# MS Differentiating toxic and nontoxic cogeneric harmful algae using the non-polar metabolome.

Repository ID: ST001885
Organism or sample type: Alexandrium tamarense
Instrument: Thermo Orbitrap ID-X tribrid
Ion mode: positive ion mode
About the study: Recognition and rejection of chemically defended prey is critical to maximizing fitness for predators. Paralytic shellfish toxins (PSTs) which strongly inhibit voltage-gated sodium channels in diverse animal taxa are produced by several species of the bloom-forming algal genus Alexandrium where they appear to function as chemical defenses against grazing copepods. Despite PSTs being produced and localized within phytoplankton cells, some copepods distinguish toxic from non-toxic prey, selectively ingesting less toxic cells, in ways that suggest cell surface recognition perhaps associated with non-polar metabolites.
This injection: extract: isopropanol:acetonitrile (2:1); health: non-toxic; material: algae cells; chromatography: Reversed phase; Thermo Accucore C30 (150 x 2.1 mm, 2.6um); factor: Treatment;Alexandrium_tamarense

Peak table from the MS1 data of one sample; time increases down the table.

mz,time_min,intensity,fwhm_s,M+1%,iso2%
487.795,2.30,1.2e6,3,74,-
488.794,2.30,1.0e6,4,46,-
378.358,2.30,9.3e5,3,-,-
963.551,2.30,9.3e5,4,-,-
786.537,2.30,8.2e5,4,39,-
581.400,2.30,7.4e5,6,57,-
355.282,2.30,6.7e5,3,-,-
605.420,2.30,5.2e5,6,-,-
710.484,2.30,4.3e5,13,71,-
634.408,2.30,4.2e5,3,-,-
531.274,2.30,3.7e5,4,-,-
836.531,2.30,3.7e5,4,-,-
922.640,2.30,3.2e5,4,-,-
495.802,2.31,1.5e6,3,49,-
494.803,2.31,1.3e6,3,56,-
784.468,2.31,1.1e6,3,54,-
767.473,2.31,8.6e5,4,67,-
714.390,2.31,8.3e5,3,37,-
783.468,2.31,6.5e5,3,-,-
407.436,2.31,6.2e5,4,33,-
506.849,2.31,4.9e5,4,51,-
528.862,2.31,4.5e5,4,52,-
884.531,2.31,4.3e5,4,-,-
524.416,2.31,3.4e5,3,-,-
540.387,2.32,3.1e6,2,22,-
502.810,2.32,2.1e6,3,81,-
860.588,2.32,1.9e6,10,54,-
990.579,2.32,1.2e6,3,57,-
1008.589,2.32,1.2e6,4,48,-
823.461,2.32,1.1e6,6,54,-
602.426,2.32,1.1e6,4,29,-
620.392,2.32,8.4e5,3,-,-
940.570,2.32,7.6e5,6,58,40
559.388,2.32,7.4e5,3,71,-
422.348,2.32,6.1e5,3,-,-
794.519,2.32,5.6e5,3,-,-
852.562,2.32,5.1e5,6,61,-
834.552,2.32,5.0e5,5,65,81
790.547,2.32,4.6e5,5,70,-
173.449,2.32,4.5e5,14,-,-
995.534,2.32,4.5e5,3,60,-
427.408,2.32,4.5e5,2,-,-
998.524,2.32,4.4e5,7,-,-
886.605,2.32,3.5e5,2,-,-
835.576,2.32,3.4e5,13,-,-
289.274,2.32,3.3e5,3,-,-
677.481,2.32,3.2e5,4,62,-
802.510,2.33,3.2e6,4,50,15
427.303,2.33,2.6e6,3,24,-
501.811,2.33,2.3e6,4,66,-
838.547,2.33,2.2e6,3,51,33
537.375,2.33,8.3e5,3,66,-
942.630,2.33,8.1e5,7,74,27
633.455,2.33,8.1e5,3,34,-
387.311,2.33,7.0e5,2,-,-
900.561,2.33,5.2e5,9,78,-
916.594,2.33,5.1e5,5,71,-
864.620,2.33,4.5e5,4,54,-
997.549,2.33,4.3e5,6,73,-
622.389,2.33,3.7e5,3,-,-
816.599,2.33,3.6e5,4,-,-
629.347,2.34,2.3e6,3,46,-
847.576,2.34,1.7e6,10,-,-
883.528,2.34,1.5e6,5,-,-
908.625,2.34,1.5e6,3,64,-
872.588,2.34,1.0e6,2,59,-
776.510,2.34,9.9e5,4,49,-
354.337,2.34,9.2e5,4,26,-
734.463,2.34,9.0e5,4,46,-
878.599,2.34,7.3e5,14,67,-
515.362,2.34,7.1e5,2,39,-
790.526,2.34,6.8e5,3,-,-
924.639,2.34,6.7e5,3,42,-
936.583,2.34,6.4e5,4,62,-
922.604,2.34,5.2e5,6,-,-
1012.691,2.34,4.5e5,3,43,-
968.665,2.34,4.4e5,5,80,-
896.574,2.34,4.4e5,8,-,-
817.566,2.34,3.7e5,9,-,-
1056.717,2.34,3.5e5,4,-,-
480.389,2.34,3.5e5,3,-,-
781.584,2.34,3.3e5,3,-,-
848.588,2.35,2.1e6,6,-,-
910.604,2.35,1.8e6,3,54,-
734.520,2.35,1.3e6,3,-,-
728.510,2.35,1.1e6,3,55,-
589.429,2.35,9.6e5,3,36,-
706.489,2.35,5.5e5,3,58,-
776.531,2.35,5.2e5,4,-,-
777.534,2.35,4.5e5,2,-,-
335.303,2.35,4.5e5,3,-,-
336.326,2.35,3.9e5,5,-,-
376.319,2.35,3.5e5,7,-,-
894.594,2.35,3.4e5,7,-,-
545.402,2.36,1.2e6,4,-,-
938.635,2.36,1.2e6,3,65,-
414.442,2.36,5.0e5,3,37,-
586.431,2.36,3.6e5,3,-,-
400.426,2.37,1.2e6,3,31,-
880.613,2.37,7.3e5,4,56,-
